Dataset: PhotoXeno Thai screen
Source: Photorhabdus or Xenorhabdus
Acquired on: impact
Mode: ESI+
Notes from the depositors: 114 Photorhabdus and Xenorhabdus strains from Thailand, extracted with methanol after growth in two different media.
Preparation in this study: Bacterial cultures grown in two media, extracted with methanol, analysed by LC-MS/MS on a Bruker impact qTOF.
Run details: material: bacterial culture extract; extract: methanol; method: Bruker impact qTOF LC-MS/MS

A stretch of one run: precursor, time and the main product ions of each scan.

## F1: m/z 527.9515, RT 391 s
strong	133.085 / 166.090 / 177.112 / 527.957
medium	102.066 / 124.080 / 144.077 / 155.099 / 188.103 / 210.117 / 221.140
weak	146.093 / 168.108 / 199.126 / 232.130 / 243.152 / 254.142 / 265.165 / 276.155 / 520.965 / 525.953 / 526.292

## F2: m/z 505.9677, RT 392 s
strong	124.080 / 133.085 / 155.099 / 177.112 / 199.125 / 221.139
medium	102.066 / 146.093 / 243.152 / 265.165
weak	111.072 / 117.091 / 131.070 / 134.089 / 144.076 / 168.107 / 175.097 / 178.115 / 190.121 / 309.191 / 430.146 / 491.239

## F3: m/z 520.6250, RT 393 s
strong	102.066 / 124.080 / 133.085 / 155.099 / 177.112 / 199.125 / 221.138
medium	146.093 / 243.151 / 265.164
weak	111.072 / 117.090 / 131.069 / 134.088 / 168.107 / 175.097 / 178.116 / 190.120 / 279.838 / 287.179 / 309.191 / 353.217

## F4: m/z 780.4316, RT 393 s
strong	133.085 / 177.112
medium	102.067 / 124.080 / 131.069 / 134.089 / 146.093 / 155.098 / 199.125 / 221.138 / 243.153 / 265.163 / 449.193 / 489.183 / 780.440
weak	113.058 / 117.090 / 168.109 / 178.116 / 188.102 / 309.192 / 467.201

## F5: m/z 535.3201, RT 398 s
strong	102.067 / 124.080 / 133.085 / 155.099 / 177.112
medium	134.089 / 146.093 / 199.124 / 221.138 / 243.152 / 265.163 / 449.193
weak	117.091 / 131.070 / 166.090 / 167.086 / 168.107 / 178.115 / 190.120 / 467.203 / 473.147 / 521.123

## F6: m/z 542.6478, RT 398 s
strong	102.066 / 124.080 / 133.085 / 144.076 / 146.093 / 155.099 / 166.091 / 177.112
medium	103.038 / 188.103 / 190.120 / 199.125 / 210.118 / 221.138 / 232.129 / 243.152 / 265.165 / 301.843
weak	123.059 / 131.070 / 168.109 / 189.099

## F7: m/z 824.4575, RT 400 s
strong	133.085 / 177.112 / 358.268 / 489.185 / 824.462
medium	113.058 / 117.090 / 144.077 / 227.176 / 359.272 / 449.193 / 467.201
weak	111.043 / 146.094 / 178.117 / 199.126 / 210.114 / 221.137 / 309.187 / 450.191 / 490.191 / 521.119

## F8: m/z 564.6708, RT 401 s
strong	133.085 / 155.099 / 177.112 / 199.126 / 221.138
medium	102.067 / 124.080 / 146.093 / 168.107 / 243.151 / 265.165
weak	111.072 / 117.090 / 131.069 / 134.089 / 166.091 / 175.095 / 188.104 / 190.119 / 254.142 / 287.178 / 309.191

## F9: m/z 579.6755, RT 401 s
strong	102.066 / 124.080 / 133.085 / 155.099 / 177.112 / 199.125 / 221.138
medium	146.093 / 166.090 / 243.151 / 265.165
weak	117.090 / 131.070 / 134.089 / 144.077 / 168.107 / 188.103 / 190.120 / 210.116 / 254.143 / 287.178 / 309.190

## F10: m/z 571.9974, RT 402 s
strong	124.080 / 133.085 / 144.076 / 177.112 / 210.117 / 221.139
medium	102.066 / 146.093 / 155.099 / 166.090 / 188.103 / 199.125 / 232.129 / 243.150 / 254.143 / 569.104
weak	117.090 / 168.108 / 265.164 / 276.153 / 331.195 / 569.216

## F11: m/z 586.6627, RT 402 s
strong	133.085 / 144.076 / 166.090 / 177.112 / 188.103 / 586.661
medium	102.066 / 124.080 / 146.093 / 155.098 / 199.125 / 210.116 / 221.138 / 232.130 / 243.151 / 254.143 / 265.165 / 276.156
weak	117.091 / 298.168 / 331.007 / 585.008

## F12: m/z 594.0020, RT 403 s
strong	102.066 / 124.080 / 133.085 / 155.099 / 177.112 / 221.138
medium	146.093 / 168.107 / 199.126 / 243.152 / 265.165
weak	117.090 / 131.069 / 134.089 / 144.076 / 166.090 / 188.103 / 210.117 / 232.128 / 254.143 / 287.177 / 309.190

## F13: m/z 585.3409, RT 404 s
strong	124.081 / 133.085 / 144.076 / 155.099 / 166.090 / 177.113 / 188.103
medium	102.066 / 146.093 / 168.107 / 199.126 / 210.116 / 221.139 / 232.129 / 243.151 / 254.143 / 265.164 / 276.156 / 331.005
weak	117.090 / 298.171 / 301.844

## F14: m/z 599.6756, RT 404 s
strong	133.085 / 144.077 / 166.090 / 177.112 / 188.103 / 221.138
medium	102.067 / 117.090 / 124.080 / 146.093 / 155.099 / 168.107 / 199.125 / 210.117 / 232.129 / 243.150 / 254.143 / 265.165 / 276.156
weak	131.069 / 257.816 / 287.170

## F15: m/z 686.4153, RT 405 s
strong	133.085 / 340.259 / 354.276
medium	100.112 / 117.090 / 124.081 / 134.045 / 146.092 / 155.069 / 177.111 / 219.121 / 221.141 / 233.167 / 257.103 / 388.257 / 453.343 / 467.357 / 468.364 / 631.021 / 631.354 / 684.386 / 686.422

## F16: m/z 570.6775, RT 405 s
strong	102.066 / 133.084 / 177.113
medium	100.110 / 109.028 / 113.060 / 123.060 / 124.080 / 134.088 / 140.033 / 144.077 / 146.094 / 166.091 / 171.118 / 175.093 / 188.106 / 215.104 / 221.140 / 326.159 / 329.048 / 379.253 / 413.773

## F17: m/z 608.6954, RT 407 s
strong	124.080 / 133.085 / 155.098 / 177.112 / 199.125 / 221.138
medium	102.067 / 146.093 / 168.107 / 243.152 / 265.165
weak	117.090 / 131.070 / 134.089 / 144.076 / 166.090 / 175.096 / 188.103 / 190.120 / 287.176 / 304.174 / 309.191

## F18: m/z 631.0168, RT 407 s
strong	133.085 / 144.076 / 166.090 / 177.112 / 188.103 / 221.138 / 631.019
medium	102.066 / 117.090 / 124.080 / 146.093 / 155.099 / 199.125 / 210.116 / 232.129 / 243.151 / 254.142 / 265.164 / 276.156 / 326.158 / 629.030 / 629.367

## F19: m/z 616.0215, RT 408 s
strong	102.066 / 133.085 / 144.077 / 146.093 / 155.098 / 166.090 / 177.112 / 188.103
medium	103.038 / 124.080 / 168.107 / 199.124 / 210.116 / 221.138 / 232.130 / 243.150 / 254.145 / 265.165 / 276.156 / 287.167 / 301.845
weak	298.172

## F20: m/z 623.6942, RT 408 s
strong	133.085 / 155.098 / 177.112 / 199.125 / 221.138
medium	102.066 / 124.080 / 146.093 / 243.151 / 265.164
weak	117.090 / 131.069 / 134.089 / 166.090 / 168.107 / 175.096 / 178.116 / 188.103 / 190.120 / 254.142 / 287.178 / 309.191

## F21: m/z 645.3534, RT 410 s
strong	133.085 / 144.076 / 166.090 / 177.113 / 188.103 / 645.360
medium	102.067 / 124.080 / 146.094 / 155.098 / 168.107 / 199.126 / 210.116 / 221.139 / 232.130 / 243.151 / 254.142 / 265.164 / 276.156
weak	117.091 / 298.170 / 309.191

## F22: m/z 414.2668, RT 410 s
strong	225.091
medium	131.049 / 149.023 / 211.075 / 226.095 / 267.137 / 353.256 / 397.245
weak	103.051 / 110.059 / 115.054 / 116.070 / 147.045 / 165.070 / 188.070 / 201.100 / 205.095 / 216.110 / 224.080 / 268.097 / 296.147 / 348.126

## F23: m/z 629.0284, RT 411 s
strong	124.080 / 133.085 / 144.077 / 177.112 / 188.104 / 221.138
medium	102.066 / 117.090 / 123.060 / 146.094 / 155.099 / 166.091 / 168.108 / 199.127 / 210.117 / 221.092 / 233.127 / 243.151 / 265.164 / 359.085 / 608.226 / 626.233

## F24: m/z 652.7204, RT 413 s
strong	133.085 / 155.099 / 177.112 / 221.138
medium	102.067 / 124.080 / 146.093 / 168.107 / 199.125 / 243.152 / 265.166
weak	117.090 / 123.059 / 131.070 / 166.088 / 188.103 / 190.118 / 212.134 / 287.175 / 309.191 / 392.253 / 449.190

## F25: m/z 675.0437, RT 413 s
strong	133.085 / 144.076 / 166.090 / 177.112 / 188.103 / 675.048
medium	102.067 / 117.090 / 124.080 / 146.093 / 155.098 / 199.125 / 210.116 / 221.138 / 232.130 / 243.151 / 254.143 / 265.164 / 673.062
weak	168.108 / 276.155 / 673.399

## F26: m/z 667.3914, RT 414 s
strong	124.080 / 133.085 / 155.099 / 177.112 / 221.138
medium	102.066 / 146.094 / 168.106 / 199.125 / 243.152 / 265.164
weak	117.090 / 144.077 / 166.090 / 175.097 / 188.104 / 190.120 / 232.130 / 254.143 / 309.191 / 353.216 / 468.166

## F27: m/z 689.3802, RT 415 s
strong	133.086 / 144.076 / 166.090 / 177.112 / 188.103 / 210.116 / 221.139 / 689.387
medium	102.066 / 124.080 / 146.093 / 155.099 / 199.124 / 232.128 / 243.151 / 254.143 / 265.164 / 276.156 / 287.167
weak	117.090 / 131.070 / 298.169

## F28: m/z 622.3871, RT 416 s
strong	124.080 / 133.085
medium	102.067 / 144.075 / 146.095 / 177.110 / 188.103 / 221.137 / 261.161 / 346.205 / 392.256 / 449.190 / 622.394
weak	117.090 / 146.026 / 155.101 / 161.116 / 166.091 / 199.127 / 232.127 / 233.166 / 617.848

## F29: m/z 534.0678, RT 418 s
strong	102.066 / 124.080 / 133.086 / 146.093 / 155.099 / 177.112 / 199.125 / 221.138
medium	168.107 / 243.152 / 265.165
weak	111.073 / 117.090 / 134.089 / 144.076 / 166.091 / 188.103 / 190.120 / 285.188 / 309.191 / 359.225 / 531.240

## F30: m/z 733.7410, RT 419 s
strong	133.085 / 144.077 / 166.090 / 177.112 / 188.103 / 210.116 / 221.138 / 733.749
medium	102.066 / 117.091 / 124.080 / 146.093 / 155.098 / 232.129 / 254.143 / 265.164 / 276.155 / 471.174 / 731.757 / 732.092
weak	131.069 / 243.150

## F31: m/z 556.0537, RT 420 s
strong	102.066 / 124.080 / 133.085 / 146.093 / 155.099 / 177.112
medium	168.107 / 199.126 / 221.138 / 243.152 / 265.165
weak	111.072 / 117.090 / 131.070 / 134.089 / 144.076 / 166.090 / 178.116 / 188.103 / 190.120 / 210.116 / 309.191

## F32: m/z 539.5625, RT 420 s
strong	102.067 / 124.080 / 133.085 / 146.093 / 177.112
medium	144.077 / 155.099 / 166.091 / 168.107 / 188.103 / 199.125 / 221.139 / 243.153 / 265.165 / 537.299
weak	117.090 / 131.069 / 175.096 / 190.120 / 210.117 / 309.190 / 537.632

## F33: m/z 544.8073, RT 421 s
strong	102.066 / 124.080 / 133.085 / 146.093 / 155.099 / 177.112
medium	168.107 / 199.125 / 221.139 / 243.152 / 265.165
weak	131.070 / 144.076 / 166.090 / 175.098 / 178.116 / 188.103 / 190.120 / 212.134 / 285.149 / 287.129 / 309.192

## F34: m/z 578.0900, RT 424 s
strong	102.066 / 124.080 / 133.085 / 146.093 / 155.099 / 177.112 / 221.139
medium	168.107 / 199.125 / 243.151 / 265.165
weak	117.090 / 131.069 / 134.088 / 144.077 / 166.090 / 175.096 / 178.115 / 188.103 / 190.120 / 279.840 / 309.191

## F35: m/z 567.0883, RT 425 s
strong	102.066 / 124.080 / 133.086 / 146.093 / 155.099 / 177.112 / 199.126 / 221.139
medium	168.108 / 243.151 / 265.165 / 565.372
weak	117.091 / 131.069 / 134.026 / 134.089 / 144.076 / 166.090 / 188.104 / 190.119 / 232.129 / 309.192

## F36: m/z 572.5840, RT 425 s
strong	102.067 / 124.080 / 133.085 / 177.112
medium	146.093 / 155.098 / 166.090 / 168.106 / 190.120 / 199.124 / 221.139 / 243.150 / 265.165
weak	117.090 / 144.077 / 175.098 / 188.104 / 210.117 / 254.144 / 255.137 / 276.154 / 309.191

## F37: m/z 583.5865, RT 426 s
strong	102.066 / 124.080 / 133.085 / 146.093 / 177.112 / 199.124 / 221.138
medium	144.077 / 155.098 / 166.090 / 168.107 / 188.104 / 210.116 / 243.151 / 265.165
weak	117.090 / 131.070 / 134.026 / 190.121 / 212.134 / 254.143 / 309.192

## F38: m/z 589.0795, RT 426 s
strong	102.066 / 124.080 / 133.085 / 146.093 / 155.099 / 177.112 / 199.125 / 221.138
medium	168.106 / 243.152 / 265.165
weak	117.090 / 144.076 / 166.091 / 178.115 / 188.104 / 190.120 / 210.117 / 219.123 / 279.841 / 287.177 / 309.192

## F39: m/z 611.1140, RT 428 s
strong	102.066 / 124.080 / 133.085 / 146.093 / 155.099 / 177.112 / 221.139
medium	168.107 / 199.126 / 243.152 / 265.164
weak	117.090 / 131.070 / 134.089 / 144.076 / 166.090 / 188.103 / 190.120 / 212.133 / 232.129 / 254.142 / 309.192

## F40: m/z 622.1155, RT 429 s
strong	102.066 / 124.080 / 133.085 / 155.099 / 177.112 / 221.138
medium	146.093 / 168.107 / 199.125 / 243.152 / 265.165
weak	117.090 / 131.069 / 134.088 / 144.076 / 166.090 / 188.103 / 190.120 / 210.116 / 232.129 / 254.142 / 309.191

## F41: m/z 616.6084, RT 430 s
strong	124.079 / 133.085 / 155.099 / 177.112
medium	102.066 / 144.076 / 146.093 / 166.089 / 168.106 / 188.103 / 199.125 / 210.115 / 221.138 / 243.152 / 265.165
weak	117.090 / 190.121 / 232.129 / 254.143 / 276.156 / 301.843 / 309.191

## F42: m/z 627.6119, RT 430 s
strong	102.066 / 124.080 / 133.085 / 155.099 / 177.112 / 221.139
medium	144.076 / 146.093 / 166.091 / 168.107 / 188.103 / 190.120 / 199.126 / 210.116 / 232.129 / 243.150 / 254.141 / 265.165 / 297.151
weak	117.090 / 131.070 / 276.155

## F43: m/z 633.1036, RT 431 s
strong	102.066 / 124.080 / 133.085 / 155.099 / 177.112 / 221.138
medium	146.094 / 168.107 / 199.125 / 243.151 / 265.165
weak	117.090 / 131.069 / 134.089 / 144.076 / 166.090 / 188.103 / 190.119 / 210.116 / 254.142 / 309.190 / 633.107

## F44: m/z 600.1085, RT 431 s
strong	102.066 / 124.079 / 133.085 / 146.093 / 155.099 / 177.113 / 221.138
medium	117.089 / 134.089 / 144.077 / 166.090 / 168.107 / 188.101 / 190.120 / 199.126 / 243.152 / 269.155
weak	232.128 / 254.143 / 265.162 / 287.177 / 318.227

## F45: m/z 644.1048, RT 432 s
strong	102.066 / 124.080 / 133.085 / 155.099 / 177.112 / 221.138
medium	146.093 / 166.090 / 168.107 / 190.120 / 199.125 / 243.152 / 265.164
weak	117.090 / 134.089 / 144.076 / 175.097 / 188.103 / 210.116 / 232.130 / 309.191 / 644.111

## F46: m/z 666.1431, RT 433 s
strong	102.066 / 124.080 / 133.085 / 155.098 / 177.112 / 221.138
medium	144.076 / 146.093 / 166.090 / 168.107 / 188.103 / 199.125 / 243.151 / 265.164
weak	117.090 / 131.069 / 190.119 / 210.116 / 212.133 / 232.130 / 254.142 / 309.191

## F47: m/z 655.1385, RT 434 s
strong	102.066 / 124.080 / 133.085 / 177.112 / 221.138 / 339.048
medium	117.090 / 146.093 / 155.098 / 166.090 / 168.107 / 199.125 / 243.152 / 265.164 / 340.051
weak	131.070 / 134.088 / 144.076 / 188.104 / 190.119 / 232.128 / 309.191

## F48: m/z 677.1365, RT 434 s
strong	102.066 / 124.080 / 133.085 / 155.099 / 177.112 / 221.138
medium	144.076 / 146.093 / 166.090 / 168.107 / 188.103 / 199.125 / 243.151 / 265.165
weak	117.090 / 131.069 / 190.120 / 210.116 / 232.129 / 254.143 / 309.191 / 677.128

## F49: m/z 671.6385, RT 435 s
strong	102.066 / 124.080 / 133.085 / 146.093 / 155.098 / 177.112 / 221.138
medium	144.076 / 166.090 / 168.107 / 188.103 / 190.120 / 199.125 / 210.116 / 232.129 / 243.151 / 265.164
weak	117.090 / 131.070 / 235.793 / 254.142 / 276.155

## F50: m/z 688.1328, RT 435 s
strong	124.080 / 133.085 / 177.112 / 221.138
medium	102.066 / 117.090 / 144.076 / 146.093 / 155.099 / 166.090 / 168.107 / 188.103 / 199.125 / 210.117 / 243.151 / 265.164
weak	131.070 / 190.119 / 232.129 / 254.142 / 309.191 / 688.136

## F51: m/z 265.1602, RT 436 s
strong	97.099 / 98.983
medium	95.047 / 107.071 / 116.994 / 117.066 / 120.938 / 129.067 / 151.074 / 152.072 / 155.006 / 162.947 / 175.112 / 181.122 / 183.092 / 184.110 / 191.115 / 192.093 / 213.150 / 225.091 / 227.169 / 241.183

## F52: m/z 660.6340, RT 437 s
strong	102.066 / 124.080 / 133.085 / 144.076 / 146.093 / 177.112 / 188.103 / 221.138 / 348.220
medium	117.090 / 155.099 / 166.090 / 168.107 / 190.120 / 199.125 / 210.117 / 212.135 / 232.129 / 243.151 / 254.142 / 265.163 / 349.225

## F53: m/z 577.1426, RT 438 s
strong	102.066 / 124.080 / 133.085 / 146.093 / 155.099 / 177.112 / 221.138
medium	144.076 / 166.090 / 168.107 / 199.125 / 243.151 / 265.164
weak	117.090 / 131.070 / 134.089 / 188.103 / 190.120 / 210.116 / 232.129 / 254.142 / 309.191

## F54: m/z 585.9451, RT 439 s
strong	102.066 / 124.080 / 133.085 / 146.093 / 155.098 / 177.112
medium	144.076 / 166.090 / 168.107 / 188.103 / 199.125 / 221.138 / 243.151 / 265.165
weak	117.090 / 131.069 / 134.088 / 190.120 / 210.117 / 232.129 / 254.142 / 309.191

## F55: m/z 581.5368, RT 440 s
strong	102.066 / 124.080 / 133.085 / 146.093 / 155.099 / 177.112 / 221.138
medium	144.076 / 166.090 / 168.107 / 199.125 / 243.151 / 265.164
weak	117.090 / 131.070 / 134.088 / 188.103 / 190.120 / 210.116 / 212.133 / 232.129 / 309.190

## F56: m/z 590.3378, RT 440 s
strong	102.066 / 124.080 / 133.085 / 146.093 / 155.098 / 177.112
medium	144.076 / 166.090 / 168.107 / 199.125 / 221.138 / 243.152 / 265.165
weak	117.090 / 131.070 / 134.089 / 175.097 / 188.103 / 190.120 / 210.117 / 232.129 / 309.190

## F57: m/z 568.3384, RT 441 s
strong	102.066 / 124.080 / 133.085 / 146.093 / 155.099 / 177.112 / 215.038 / 221.139 / 391.122
medium	144.076 / 166.090 / 168.106 / 188.103 / 199.125 / 233.049 / 243.151 / 265.165 / 392.125 / 565.979 / 566.313
weak	210.116 / 409.134

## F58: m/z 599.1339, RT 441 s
strong	102.066 / 124.080 / 133.085 / 146.093 / 155.098 / 177.112 / 221.138
medium	144.076 / 168.107 / 199.125 / 243.151 / 265.164
weak	117.090 / 131.070 / 134.088 / 166.090 / 175.096 / 188.103 / 190.120 / 232.129 / 309.191 / 595.664

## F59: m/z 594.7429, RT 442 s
strong	102.066 / 124.080 / 133.085 / 146.093 / 155.099 / 177.112 / 221.138
medium	166.090 / 168.107 / 188.103 / 190.120 / 199.125 / 243.151 / 265.164
weak	117.090 / 131.069 / 144.076 / 175.096 / 178.116 / 210.117 / 254.143 / 309.191

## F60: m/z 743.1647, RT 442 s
strong	124.079 / 133.085 / 155.098 / 177.112 / 221.138 / 391.122
medium	102.067 / 144.076 / 166.090 / 168.107 / 190.120 / 199.125 / 210.118 / 212.132 / 215.038 / 232.130 / 243.151 / 265.164 / 314.207 / 389.107 / 413.274 / 743.172
